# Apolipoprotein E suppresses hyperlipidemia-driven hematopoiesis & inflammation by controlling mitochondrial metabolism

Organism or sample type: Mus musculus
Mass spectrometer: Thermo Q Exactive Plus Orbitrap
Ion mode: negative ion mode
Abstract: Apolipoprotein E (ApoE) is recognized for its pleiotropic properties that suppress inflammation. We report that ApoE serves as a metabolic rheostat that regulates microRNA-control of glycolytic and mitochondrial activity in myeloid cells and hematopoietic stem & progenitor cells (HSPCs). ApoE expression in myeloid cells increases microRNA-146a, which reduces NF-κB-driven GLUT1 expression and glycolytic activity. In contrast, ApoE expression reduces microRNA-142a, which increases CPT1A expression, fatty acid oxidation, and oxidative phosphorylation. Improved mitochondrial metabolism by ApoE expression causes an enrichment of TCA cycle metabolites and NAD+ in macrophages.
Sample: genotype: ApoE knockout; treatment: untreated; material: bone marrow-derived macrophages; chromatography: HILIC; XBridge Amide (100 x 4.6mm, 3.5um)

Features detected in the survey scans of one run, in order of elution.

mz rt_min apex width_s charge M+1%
269.1396 3.19 9.5e5 13 1 17
567.5376 3.19 7.6e5 7 - -
305.2489 3.19 6.7e5 8 - -
283.2808 3.19 6.5e5 8 - -
421.1431 3.19 5.2e5 8 - -
253.1449 3.19 4.8e5 20 - -
91.0303 3.19 2.8e5 28 - -
319.2412 3.19 2.4e5 8 - -
344.2445 3.19 2.3e5 7 - -
295.2646 3.19 2.3e5 10 - -
263.1689 3.19 2.0e5 8 - -
373.2603 3.19 1.8e5 15 - -
326.2704 3.19 1.8e5 7 - -
359.2810 3.19 1.6e5 8 - -
397.3331 3.19 1.5e5 8 - -
110.8990 3.19 1.0e5 28 - -
287.1058 3.22 1.0e6 8 - -
301.2172 3.22 7.0e5 8 - -
315.1816 3.22 6.4e5 12 - -
625.3182 3.22 5.5e5 7 - -
154.0637 3.22 5.4e5 12 - -
377.2369 3.22 5.2e5 12 - -
341.2703 3.22 5.1e5 12 1 24
669.4483 3.22 4.9e5 7 - -
337.1063 3.22 4.5e5 8 - -
428.1851 3.22 4.4e5 8 - -
431.1845 3.22 4.3e5 8 - -
321.1321 3.22 4.3e5 10 - -
193.0872 3.22 4.1e5 10 - -
379.2264 3.22 3.9e5 7 - -
289.1027 3.22 3.9e5 8 - -
329.1981 3.22 3.3e5 13 - -
361.2367 3.22 3.0e5 8 - -
239.1165 3.22 3.0e5 8 - -
447.1348 3.22 2.8e5 8 - -
70.8177 3.22 2.5e5 7 - -
448.1742 3.22 2.4e5 7 - -
181.0543 3.22 2.4e5 13 - -
369.3016 3.22 2.2e5 13 - -
385.1787 3.22 2.2e5 8 - -
207.1028 3.22 1.9e5 7 - -
363.2523 3.22 1.9e5 7 - -
383.3172 3.22 1.9e5 13 - -
205.1599 3.22 1.6e5 30 - -
339.2911 3.22 1.5e5 8 - -
371.1723 3.22 1.5e5 12 - -
385.2238 3.22 1.4e5 15 - -
207.1392 3.22 1.3e5 15 - -
182.0210 3.24 7.3e5 10 - -
267.2331 3.24 5.6e5 10 - -
257.1033 3.24 4.7e5 17 - -
255.2511 3.24 4.3e5 7 - -
375.2212 3.24 4.2e5 10 - -
236.0966 3.24 4.0e5 7 - -
255.3440 3.24 3.5e5 7 - -
345.2289 3.24 3.4e5 15 - -
323.1484 3.24 3.1e5 8 - -
303.1605 3.24 3.1e5 15 - -
643.3287 3.24 3.0e5 7 - -
377.2104 3.24 2.7e5 8 - -
149.9947 3.24 2.5e5 42 - -
316.2133 3.24 2.4e5 7 - -
357.1929 3.24 2.1e5 17 - -
167.1443 3.24 2.0e5 17 - -
339.2546 3.24 2.0e5 17 - -
228.0517 3.24 1.9e5 8 - -
341.0705 3.24 1.7e5 7 - -
60.2875 3.24 1.6e5 7 - -
359.2443 3.24 1.5e5 17 - -
431.3021 3.24 1.4e5 25 - -
387.2036 3.24 1.3e5 20 - -
355.2857 3.24 1.2e5 20 - -
369.9809 3.27 6.3e5 8 - -
299.2019 3.27 6.0e5 7 - -
171.1029 3.27 4.8e5 12 - -
63.8097 3.27 4.2e5 7 - -
241.1548 3.27 3.3e5 8 - -
299.2230 3.27 3.1e5 18 - -
232.8593 3.27 3.1e5 20 - -
505.1353 3.27 2.4e5 8 - -
327.2542 3.27 2.4e5 15 - -
158.9013 3.27 2.3e5 13 - -
325.2752 3.27 2.2e5 20 - -
499.3643 3.27 2.1e5 7 - -
199.8814 3.27 1.9e5 7 - -
339.1224 3.27 1.8e5 8 - -
301.2389 3.27 1.8e5 8 - -
298.2390 3.27 1.8e5 7 - -
747.5229 3.27 1.6e5 7 - -
357.1497 3.27 1.6e5 13 - -
387.2394 3.27 1.5e5 20 - -
291.2098 3.27 1.4e5 7 - -
62.0110 3.27 1.2e5 7 - -
165.0410 3.30 8.9e5 10 - -
225.0623 3.30 7.2e5 8 - -
271.0824 3.30 6.4e5 12 - -
167.0385 3.30 3.3e5 15 - -
281.1083 3.30 3.1e5 7 - -
158.9101 3.30 2.3e5 35 - -
311.2595 3.30 2.2e5 17 - -
403.2346 3.30 1.2e5 32 - -
322.1099 3.30 1.0e5 8 - -
138.0198 3.33 1.0e6 8 - -
461.1822 3.33 8.1e5 8 1 22
313.2389 3.33 4.2e5 12 - -
249.1862 3.33 4.1e5 8 - -
251.2017 3.33 3.0e5 10 - -
287.2230 3.33 2.7e5 8 - -
497.2744 3.33 2.4e5 10 - -
331.2132 3.33 2.4e5 22 - -
168.0304 3.33 1.7e5 8 - -
401.2191 3.33 1.3e5 18 - -
305.1763 3.33 1.3e5 8 - -
419.2291 3.33 1.2e5 20 - -
169.0872 3.36 6.2e5 15 - -
144.0456 3.36 5.3e5 8 - -
135.0201 3.36 3.0e5 63 - -
239.2019 3.36 2.9e5 15 - -
373.1879 3.36 1.3e5 25 - -
351.1123 3.36 1.2e5 22 - -
299.0269 3.36 1.1e5 10 - -
130.0511 3.36 9.9e4 35 - -
181.0178 3.36 9.4e4 12 - -
353.1015 3.36 9.2e4 8 - -
166.8972 3.36 9.1e4 9 - -
144.0668 3.36 9.0e4 32 - -
151.0402 3.39 9.6e5 9 - -
235.1376 3.39 9.6e5 10 - -
162.9031 3.39 6.7e5 12 - -
225.1862 3.39 6.4e5 10 - -
135.0453 3.39 6.0e5 12 - -
164.9001 3.39 4.7e5 14 - -
273.2073 3.39 2.8e5 10 - -
281.1548 3.39 2.0e5 9 - -
321.2112 3.39 1.8e5 9 - -
327.2908 3.39 1.5e5 7 - -
311.1625 3.39 1.4e5 7 - -
383.2808 3.39 1.3e5 8 - -
125.0973 3.39 1.2e5 10 - -
231.8615 3.39 1.0e5 8 - -
463.0274 3.39 1.0e5 7 - -
347.2599 3.39 9.4e4 7 - -
143.0214 3.39 9.2e4 32 - -
393.2311 3.39 8.8e4 9 - -
235.9738 3.39 8.2e4 17 - -
180.0418 3.39 6.5e4 12 - -
283.2282 3.41 7.3e5 10 1 21
378.1678 3.41 6.2e5 9 1 24
291.1603 3.41 3.8e5 10 - -
279.1604 3.41 2.5e5 7 - -
223.0648 3.41 2.2e5 14 - -
223.1706 3.41 2.1e5 17 - -
313.2752 3.41 1.4e5 12 - -
139.0766 3.41 1.1e5 17 - -
94.9807 3.41 1.0e5 27 - -
121.9997 3.41 9.8e4 28 - -
137.8920 3.41 9.1e4 12 - -
321.2441 3.41 8.2e4 9 - -
247.1377 3.41 7.3e4 10 - -
277.2024 3.41 6.8e4 14 - -
323.2233 3.44 6.5e5 8 - -
297.1475 3.44 5.6e5 8 - -
259.1916 3.44 5.4e5 8 - -
281.1739 3.44 4.1e5 8 - -
146.0249 3.44 3.5e5 9 - -
113.0609 3.44 3.3e5 15 - -
367.2344 3.44 2.6e5 8 - -
156.0668 3.44 1.5e5 12 - -
137.0609 3.44 1.4e5 10 - -
319.1557 3.44 1.4e5 15 - -
182.8746 3.44 1.3e5 8 - -
330.1925 3.44 1.3e5 10 - -
319.2282 3.44 9.9e4 14 - -
106.0411 3.44 8.8e4 28 - -
272.1948 3.44 8.6e4 14 - -
359.1719 3.44 7.8e4 12 - -
61.0204 3.44 7.7e4 25 - -
235.1705 3.44 7.6e4 7 - -
305.1609 3.47 2.8e5 13 - -
221.1219 3.47 2.2e5 10 - -
99.0451 3.47 2.0e5 22 - -
199.1606 3.47 1.8e5 7 - -
267.1389 3.47 1.7e5 8 - -
367.1898 3.47 1.4e5 8 - -
355.2495 3.47 9.5e4 20 - -
129.0388 3.47 8.2e4 27 - -
249.1494 3.50 8.7e5 7 - -
211.1706 3.50 6.5e5 14 1 16
371.0601 3.50 4.9e5 8 - -
360.7152 3.50 3.2e5 8 - -
249.0324 3.50 3.0e5 8 - -
362.7147 3.50 3.0e5 8 - -
347.2083 3.50 2.2e5 17 - -
158.0096 3.50 1.7e5 10 - -
210.9318 3.50 1.5e5 14 - -
365.2004 3.50 1.4e5 15 - -
341.2340 3.50 1.3e5 48 - -
169.8342 3.50 1.1e5 12 - -
351.2167 3.50 1.1e5 7 - -
291.7855 3.50 8.3e4 8 - -
